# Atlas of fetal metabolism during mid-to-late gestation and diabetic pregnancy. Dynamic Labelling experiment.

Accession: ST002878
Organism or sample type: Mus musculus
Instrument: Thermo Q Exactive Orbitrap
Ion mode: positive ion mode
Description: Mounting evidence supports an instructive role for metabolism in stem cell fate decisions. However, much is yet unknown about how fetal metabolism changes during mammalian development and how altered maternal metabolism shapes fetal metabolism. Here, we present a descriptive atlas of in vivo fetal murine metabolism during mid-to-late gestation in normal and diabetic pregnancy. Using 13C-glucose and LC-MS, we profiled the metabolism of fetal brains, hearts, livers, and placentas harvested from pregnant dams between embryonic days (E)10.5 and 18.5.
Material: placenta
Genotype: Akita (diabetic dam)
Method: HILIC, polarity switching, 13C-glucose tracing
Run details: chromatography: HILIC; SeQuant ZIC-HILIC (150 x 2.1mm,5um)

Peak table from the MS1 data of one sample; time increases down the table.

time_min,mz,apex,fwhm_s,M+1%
15.79,158.0960,2.4e3,47,-
15.79,352.9358,2.4e3,17,-
15.79,164.1358,2.0e3,33,-
15.85,542.8129,4.7e3,436,-
15.85,171.1007,3.7e3,70,-
15.85,212.0609,3.3e3,40,-
15.85,156.1096,2.8e3,30,-
15.85,356.8901,2.6e3,60,-
15.85,223.0955,2.4e3,46,-
15.85,371.3141,2.2e3,26,-
15.90,177.1017,1.6e4,73,-
15.90,188.1278,3.4e3,190,-
15.90,213.1839,3.2e3,117,-
15.90,382.8444,3.0e3,23,-
15.90,166.0858,2.6e3,40,-
15.90,165.0905,2.6e3,36,-
15.96,212.1268,3.5e3,66,-
15.96,440.8362,3.0e3,63,-
15.96,468.8522,2.3e3,23,-
15.96,537.1631,2.1e3,40,-
16.01,97.0762,2.4e3,17,-
16.07,235.9637,2.4e3,33,-
16.12,202.0677,7.8e3,331,-
16.12,152.0701,2.7e3,36,-
16.12,130.1223,2.5e3,20,-
16.23,159.0759,2.6e3,53,-
16.23,482.8462,1.9e3,17,-
16.29,243.9355,3.0e3,40,-
16.29,78.9560,2.5e3,30,-
16.35,227.1999,3.1e3,133,-
16.35,120.0555,2.9e3,86,-
16.35,209.1533,2.8e3,153,-
16.35,101.0792,2.6e3,117,-
16.35,138.0910,2.6e3,33,-
16.40,215.0155,2.9e3,30,-
16.40,115.0866,1.9e3,27,-
16.46,320.2166,5.4e3,50,-
16.46,240.9295,3.3e3,112,-
16.46,418.8913,3.1e3,96,-
16.46,234.0640,2.5e3,27,-
16.51,98.9843,2.8e3,80,-
16.51,96.0446,2.4e3,17,-
16.57,193.1580,3.7e3,259,-
16.57,105.0699,2.7e3,46,-
16.57,133.0856,2.7e3,113,-
16.62,119.0394,5.3e4,147,-
16.62,186.1848,2.4e3,113,-
16.68,278.9268,3.2e3,17,-
16.68,279.1003,2.8e3,17,-
16.68,422.8367,2.6e3,20,-
16.68,231.1332,2.5e3,26,-
16.73,154.1221,2.0e3,30,-
16.79,255.0964,9.0e3,46,-
16.79,212.1142,4.6e3,175,-
16.79,212.0715,2.9e3,36,-
16.84,123.0551,2.8e4,73,-
16.84,439.8390,4.4e3,369,-
16.84,368.8935,3.5e3,139,-
16.84,160.9664,2.5e3,63,-
16.84,182.1171,2.2e3,46,-
16.90,414.8754,2.7e3,46,-
16.90,138.0658,2.6e3,96,-
16.90,151.0749,2.3e3,40,-
16.90,454.8125,2.3e3,30,-
16.90,468.8521,2.2e3,13,-
16.95,119.0394,5.6e4,26,-
16.95,131.0812,2.9e3,76,-
16.95,101.0791,2.9e3,20,-
16.95,199.0955,2.6e3,30,-
16.95,198.1231,2.5e3,33,-
17.01,156.1096,2.1e3,33,-
17.06,171.1200,2.5e3,23,-
17.12,126.0660,2.4e3,26,-
17.17,97.0398,3.7e3,176,-
17.17,440.8363,3.2e3,40,-
17.17,102.1279,3.0e3,30,-
17.17,294.9171,3.0e3,103,-
17.17,151.0498,2.7e3,96,-
17.17,255.2306,2.6e3,50,-
17.17,357.9250,2.4e3,56,-
17.23,496.8680,5.1e3,486,-
17.23,195.1375,3.1e3,136,-
17.28,212.0610,4.2e3,66,-
17.28,373.9436,3.2e3,36,-
17.28,184.9193,2.8e3,43,-
17.28,187.0961,2.7e3,40,-
17.34,209.0681,1.8e4,459,-
17.34,83.0858,3.9e3,460,-
17.34,620.7898,2.7e3,43,-
17.34,191.1635,2.7e3,86,-
17.34,224.1269,2.5e3,27,-
17.34,179.1060,2.5e3,30,-
17.34,133.0856,2.3e3,33,-
17.34,319.9371,2.3e3,26,-
17.34,213.1475,2.3e3,27,-
17.39,193.0942,7.0e4,512,11
17.39,262.1426,4.1e3,371,-
17.39,317.9327,4.0e3,336,-
17.39,206.0663,3.2e3,156,-
17.39,634.8281,2.9e3,76,-
17.45,313.9819,5.0e3,286,-
17.45,275.9224,3.3e3,119,-
17.45,652.8389,3.1e3,50,-
17.45,200.1276,2.8e3,33,-
17.45,145.0966,2.2e3,43,-
17.50,183.1375,3.4e3,243,-
17.50,240.9175,2.9e3,40,-
17.50,264.1582,2.7e3,43,-
17.50,167.1425,2.5e3,50,-
17.50,260.9421,2.4e3,37,-
17.56,468.8523,3.0e3,23,-
17.56,168.1013,2.3e3,43,-
17.62,388.2522,3.3e3,139,-
17.62,171.1009,3.3e3,66,-
17.62,133.0968,2.4e3,73,-
17.67,274.9306,3.6e3,383,-
17.67,290.9168,3.4e3,142,-
17.67,105.0699,2.8e3,47,-
17.67,199.0957,2.6e3,40,-
17.67,253.1787,2.5e3,73,-
17.67,291.1689,2.3e3,27,-
17.72,452.8787,2.0e4,499,-
17.72,663.9645,3.3e3,126,-
17.72,410.0162,2.9e3,69,-
17.72,197.1164,2.6e3,43,-
17.72,155.0810,2.5e3,30,-
17.72,110.1045,2.4e3,56,-
17.72,213.1839,2.3e3,33,-
17.78,149.0956,2.4e3,37,-
17.84,198.1231,2.3e3,23,-
17.89,186.1848,2.6e3,60,-
17.89,144.0362,2.3e3,27,-
17.95,391.9589,2.6e3,23,-
18.00,171.1200,3.0e3,26,-
18.06,421.1713,4.2e3,399,-
18.06,298.9218,3.3e3,102,-
18.06,300.2003,2.8e3,20,-
18.06,99.0806,2.6e3,23,-
18.11,454.8131,3.2e3,16,-
18.11,240.9174,3.0e3,46,-
18.11,223.1681,3.0e3,40,-
18.11,476.8500,2.8e3,36,-
18.11,158.0959,2.8e3,40,-
18.17,438.8394,1.8e4,556,-
18.17,209.1534,2.9e3,69,-
18.17,151.0749,2.5e3,36,-
18.22,119.0394,7.7e4,70,-
18.22,111.0917,2.9e3,46,-
18.22,212.1178,2.8e3,40,-
18.22,120.0555,2.8e3,49,-
18.22,187.0959,2.7e3,36,-
18.28,137.0649,3.5e3,49,-
18.28,103.0867,2.6e3,46,-
18.28,169.0966,2.4e3,23,-
18.33,102.1278,2.8e3,33,-
18.33,344.8900,2.7e3,60,-
18.33,255.2306,2.4e3,23,-
18.33,97.0762,2.3e3,20,-
18.39,236.0806,3.4e3,229,-
18.44,198.1231,3.6e3,203,-
18.44,110.1045,2.8e3,17,-
18.50,376.8988,6.3e3,435,-
18.50,354.2086,3.3e3,112,-
18.50,140.1065,3.2e3,72,-
18.50,96.0639,3.2e3,129,-
18.50,194.1363,2.4e3,40,-
18.55,213.1840,3.0e3,30,-
18.55,145.0967,2.3e3,43,-
18.61,171.1007,4.0e3,109,-
18.66,375.9020,9.1e3,522,-
18.66,354.9082,3.0e3,185,-
18.66,132.1016,2.9e3,76,-
18.72,102.0131,7.0e4,189,-
18.72,221.0163,1.1e4,418,-
18.72,299.2569,3.8e3,33,-
18.72,240.9295,3.2e3,187,-
18.72,105.0699,2.4e3,39,-
18.72,399.1428,2.4e3,23,-
18.77,297.9589,2.0e4,482,-
18.77,556.8514,5.8e3,472,-
18.77,322.8778,2.5e3,30,-
18.83,227.2000,3.4e3,105,-
18.83,414.8752,3.2e3,63,-
18.83,317.9411,3.0e3,20,-
18.88,154.0439,4.9e3,683,-
18.88,215.0761,3.0e3,43,-
18.88,212.1636,2.9e3,36,-
18.94,110.0964,2.5e3,30,-
18.94,151.0861,2.4e3,39,-
18.99,212.1139,5.1e3,62,-
18.99,112.1160,4.0e3,26,-
18.99,594.8053,3.7e3,72,-
18.99,188.1278,3.6e3,106,-
18.99,264.1581,2.9e3,56,-
18.99,299.9555,2.8e3,89,-
18.99,102.1278,2.4e3,66,-
18.99,271.2254,2.3e3,49,-
19.04,374.9018,6.7e4,492,-
19.04,329.9539,4.3e3,342,-
19.04,129.1271,3.1e3,205,-
